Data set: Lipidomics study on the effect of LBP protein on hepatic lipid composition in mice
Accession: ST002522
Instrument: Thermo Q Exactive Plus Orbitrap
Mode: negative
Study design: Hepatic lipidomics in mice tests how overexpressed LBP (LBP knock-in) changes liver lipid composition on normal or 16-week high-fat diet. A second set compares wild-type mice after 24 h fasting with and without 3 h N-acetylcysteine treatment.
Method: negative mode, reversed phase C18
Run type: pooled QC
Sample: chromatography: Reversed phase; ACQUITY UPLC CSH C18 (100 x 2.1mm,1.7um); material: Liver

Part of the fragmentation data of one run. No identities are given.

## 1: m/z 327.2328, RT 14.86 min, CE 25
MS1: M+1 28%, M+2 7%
strong (>30%): 327.228 283.242 301.203 301.242 75.008
medium (5-30%): 237.743 138.018 229.195

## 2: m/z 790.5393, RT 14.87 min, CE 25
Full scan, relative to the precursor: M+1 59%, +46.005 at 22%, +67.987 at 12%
strong (>30%): 327.233 790.546 283.270 301.214
medium (5-30%): 480.310 255.232 283.236 648.461 136.180 151.834 109.993 147.191

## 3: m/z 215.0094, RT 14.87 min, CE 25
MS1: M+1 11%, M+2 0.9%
strong (>30%): 215.009
weak (<5%): 215.127 215.058 215.048 214.961

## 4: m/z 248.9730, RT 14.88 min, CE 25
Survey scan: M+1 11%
strong (>30%): 248.973
medium (5-30%): 112.985
weak (<5%): 154.973

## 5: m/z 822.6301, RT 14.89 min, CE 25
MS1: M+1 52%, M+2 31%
strong (>30%): 115.919 158.974
medium (5-30%): 98.899 229.743 341.760

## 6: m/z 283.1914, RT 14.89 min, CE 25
strong (>30%): 283.195
medium (5-30%): 265.182 239.200 145.175

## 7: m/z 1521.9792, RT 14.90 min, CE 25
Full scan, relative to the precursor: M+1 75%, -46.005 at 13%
strong (>30%): 279.233 152.995 415.225 1521.972
medium (5-30%): 305.247 721.481 743.470 78.958 433.238 301.227 441.242 327.233 330.374 280.238 670.242 283.243
weak (<5%): 86.199 108.496 80.970 335.690 83.983 78.676 82.861

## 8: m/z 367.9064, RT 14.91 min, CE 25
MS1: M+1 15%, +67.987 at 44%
strong (>30%): 231.931 187.941 301.220
medium (5-30%): 112.985 299.920

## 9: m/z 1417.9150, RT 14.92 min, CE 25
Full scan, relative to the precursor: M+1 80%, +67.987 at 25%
strong (>30%): 1417.912 279.233 253.216
medium (5-30%): 827.425 152.994 301.201 301.241 801.411 853.436 415.228 389.207 1226.569 353.034 318.805 590.025 650.677 377.688 279.121 570.483 312.231 227.200 190.873 233.949

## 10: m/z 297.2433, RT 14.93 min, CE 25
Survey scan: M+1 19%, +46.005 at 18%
strong (>30%): 297.243
weak (<5%): 253.254

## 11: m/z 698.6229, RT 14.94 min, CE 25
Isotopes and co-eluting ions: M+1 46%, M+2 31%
strong (>30%): 355.793 78.672 401.002 194.470 528.793

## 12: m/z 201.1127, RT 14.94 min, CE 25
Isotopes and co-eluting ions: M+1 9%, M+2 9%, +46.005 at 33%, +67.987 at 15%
strong (>30%): 201.113
medium (5-30%): 139.112 183.102 157.086 158.892 183.065 139.075 97.028
weak (<5%): 83.049

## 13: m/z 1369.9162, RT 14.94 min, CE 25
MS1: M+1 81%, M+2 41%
strong (>30%): 279.232 1369.916 152.995 253.217 78.958 695.458 415.227 669.450 363.196 301.214 816.445 389.206 364.451

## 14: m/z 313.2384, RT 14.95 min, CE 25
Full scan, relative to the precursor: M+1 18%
strong (>30%): 75.008 313.238 255.233
medium (5-30%): 301.242 269.212 301.202 168.061 144.908 120.127
weak (<5%): 303.857 294.278

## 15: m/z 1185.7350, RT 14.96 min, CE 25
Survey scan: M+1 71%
strong (>30%): 152.995 279.233 433.237 1185.748
medium (5-30%): 695.463 301.220 415.226 78.958 954.830 403.440 826.989

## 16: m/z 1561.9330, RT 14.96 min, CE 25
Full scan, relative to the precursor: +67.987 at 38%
strong (>30%): 1493.933 279.233 301.207 853.451 541.231
medium (5-30%): 353.577 98.278 374.566 1422.562 256.321 151.348

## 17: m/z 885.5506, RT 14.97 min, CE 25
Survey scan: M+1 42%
strong (>30%): 885.542
medium (5-30%): 241.010 291.763 317.215 148.906

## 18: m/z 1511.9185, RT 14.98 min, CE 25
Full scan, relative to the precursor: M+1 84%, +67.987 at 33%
strong (>30%): 1443.934 279.233
medium (5-30%): 853.439 253.217 415.228 827.423 152.994 98.280 619.695 197.244 1501.102 465.193 114.971 144.908
weak (<5%): 94.493 114.311 87.364

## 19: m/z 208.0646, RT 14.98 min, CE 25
strong (>30%): 208.064
weak (<5%): 176.858 164.107 122.023

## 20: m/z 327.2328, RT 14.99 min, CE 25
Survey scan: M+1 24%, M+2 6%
strong (>30%): 283.244 301.236 75.008 110.945 139.006
medium (5-30%): 213.944 207.163

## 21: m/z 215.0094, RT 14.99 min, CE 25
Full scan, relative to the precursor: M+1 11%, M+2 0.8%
strong (>30%): 215.009
weak (<5%): 215.127 214.961 215.058 214.970 215.048

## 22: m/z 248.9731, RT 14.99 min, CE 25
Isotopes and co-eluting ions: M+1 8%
strong (>30%): 248.973
weak (<5%): 112.984

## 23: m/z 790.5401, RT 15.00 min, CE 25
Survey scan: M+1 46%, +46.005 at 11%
strong (>30%): 327.233 790.533 283.265
medium (5-30%): 301.242 301.203 255.233 480.302 203.142

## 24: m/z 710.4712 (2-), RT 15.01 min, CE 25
strong (>30%): 279.233
medium (5-30%): 253.216 664.661 415.229 152.995 301.216 280.237 389.209
weak (<5%): 152.672 1141.709 1018.823 75.374 89.168 178.591 473.164 180.267 82.321 112.663

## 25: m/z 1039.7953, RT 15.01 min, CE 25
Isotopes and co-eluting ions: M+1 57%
strong (>30%): 281.248 1039.804
medium (5-30%): 301.233 283.264 1018.552 255.233 304.015 236.109 704.292 110.945 253.804 191.236

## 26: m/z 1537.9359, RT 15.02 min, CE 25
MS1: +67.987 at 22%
strong (>30%): 1469.951 279.233 853.441
medium (5-30%): 229.347 415.225 152.995 301.219 110.947 216.354 843.703 143.192 392.544 153.935 96.804

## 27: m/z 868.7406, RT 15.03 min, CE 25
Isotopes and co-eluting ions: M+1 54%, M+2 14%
strong (>30%): 303.234 227.139 301.230 227.160
medium (5-30%): 741.514 638.180 521.140 85.018

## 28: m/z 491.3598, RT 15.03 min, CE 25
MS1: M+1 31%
strong (>30%): 301.206 301.247 299.671
medium (5-30%): 144.901 448.334

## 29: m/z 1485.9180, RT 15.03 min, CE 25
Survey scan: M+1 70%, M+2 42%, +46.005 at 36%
strong (>30%): 279.233 1485.927 415.226
medium (5-30%): 152.995 869.400 301.203 343.181 333.759 396.117 240.726 168.056 607.050 1160.223 343.102 86.955 158.958

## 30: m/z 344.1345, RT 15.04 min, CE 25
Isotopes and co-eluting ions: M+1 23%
strong (>30%): 166.163 125.933 277.290 314.283 160.966 294.316
